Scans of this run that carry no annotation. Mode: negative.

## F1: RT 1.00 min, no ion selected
m/z 752.300=580; 793.700=578; 804.000=578; 804.800=708; 810.400=580; 814.400=579; 835.100=579; 854.800=899; 855.700=579; 866.000=578; 866.800=578; 897.100=579; 901.100=577; 902.200=580; 908.100=578; 911.200=642; 914.100=1000; 924.200=578; 928.100=577; 941.500=592.

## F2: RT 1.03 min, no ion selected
m/z 755.900=689; 757.500=686; 766.200=685; 771.800=687; 782.200=686; 786.700=885; 798.800=686; 828.800=1000; 850.500=686; 851.200=686; 857.000=686; 860.800=687; 867.200=688; 871.200=687; 887.800=689; 891.800=686; 895.900=686; 910.000=699; 933.900=688; 943.500=690.

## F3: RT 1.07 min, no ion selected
m/z 752.200=839; 758.500=842; 800.100=839; 803.900=851; 807.000=891; 814.200=845; 823.300=1000; 834.900=839; 866.000=839; 872.400=842; 876.300=839; 882.700=842; 886.600=847; 892.900=845; 899.700=861; 913.200=976; 942.300=842; 944.800=840; 948.600=844; 949.400=839.

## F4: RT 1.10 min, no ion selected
m/z 751.000=876; 753.300=876; 757.300=884; 760.500=877; 777.900=886; 809.000=875; 820.000=882; 825.800=880; 828.000=876; 829.700=881; 836.100=881; 846.400=877; 860.600=879; 868.300=1000; 881.300=876; 902.700=876; 918.800=881; 933.000=877; 937.100=876; 947.400=876.

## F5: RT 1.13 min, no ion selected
m/z 750.500=993; 756.100=991; 766.400=996; 772.700=999; 779.200=997; 781.500=994; 803.600=994; 810.000=997; 816.300=991; 834.700=993; 845.000=1000; 845.800=993; 855.400=991; 856.100=991; 861.900=997; 864.200=999; 865.700=991; 872.200=991; 903.300=992; 917.400=994.

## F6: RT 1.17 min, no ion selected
m/z 771.500=991; 788.100=988; 798.400=988; 805.500=992; 815.200=993; 835.800=989; 839.700=988; 843.800=990; 850.800=990; 854.200=991; 860.500=993; 866.900=992; 870.800=993; 877.200=989; 891.400=988; 922.500=1000; 923.200=993; 929.000=993; 932.900=990; 947.200=988.

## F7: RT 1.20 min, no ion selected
m/z 751.800=775; 758.300=771; 763.300=891; 768.600=771; 786.900=772; 789.300=772; 813.800=771; 824.200=771; 831.200=1000; 832.800=994; 834.500=772; 840.200=771; 853.600=771; 861.700=778; 879.900=772; 882.200=771; 886.200=773; 937.900=775; 940.200=773; 948.200=776.

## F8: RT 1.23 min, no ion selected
m/z 756.900=1000; 757.600=988; 763.400=987; 767.200=990; 773.700=987; 777.600=994; 815.100=989; 818.900=987; 823.600=986; 829.200=992; 833.300=993; 856.300=986; 870.600=993; 881.700=987; 891.300=987; 892.000=994; 897.800=991; 901.600=992; 908.100=993; 912.000=989.

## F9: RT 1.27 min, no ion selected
m/z 758.500=1000; 777.000=896; 782.600=898; 793.000=895; 803.300=892; 835.100=892; 844.700=892; 848.700=891; 861.400=896; 875.600=894; 882.000=891; 886.000=891; 906.700=894; 910.000=895; 913.200=892; 917.000=892; 917.800=897; 933.700=892; 942.500=891; 944.000=892.

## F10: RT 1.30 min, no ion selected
m/z 788.500=796; 794.200=795; 798.100=800; 818.700=797; 825.000=795; 829.000=797; 833.000=1000; 835.500=797; 866.400=795; 871.100=796; 901.500=794; 905.500=795; 911.800=801; 915.800=800; 918.300=796; 919.800=795; 924.200=847; 932.500=795; 936.500=795; 938.900=796.

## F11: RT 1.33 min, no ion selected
m/z 758.000=911; 760.200=910; 761.800=913; 768.300=914; 776.200=914; 789.000=911; 807.200=915; 813.500=915; 834.800=911; 840.500=912; 854.800=911; 858.900=917; 861.300=1000; 865.200=910; 896.100=913; 907.200=909; 913.000=911; 923.400=912; 941.600=910; 943.800=911.

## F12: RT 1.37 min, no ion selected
m/z 756.500=996; 777.900=996; 783.700=996; 793.900=1000; 797.800=998; 812.300=996; 818.500=998; 824.800=996; 828.900=996; 835.200=997; 839.200=998; 849.600=997; 866.400=996; 871.000=999; 874.300=996; 876.800=996; 887.100=997; 921.900=998; 924.200=995; 932.300=996.

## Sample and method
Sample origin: Homo sapiens
Study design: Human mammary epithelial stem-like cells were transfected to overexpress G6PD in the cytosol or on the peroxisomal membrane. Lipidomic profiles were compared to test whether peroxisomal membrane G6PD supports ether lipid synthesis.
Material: mammary epithelial stem-like cells
Strain: hMEC FL2
Method: P241-P369 scan
Title: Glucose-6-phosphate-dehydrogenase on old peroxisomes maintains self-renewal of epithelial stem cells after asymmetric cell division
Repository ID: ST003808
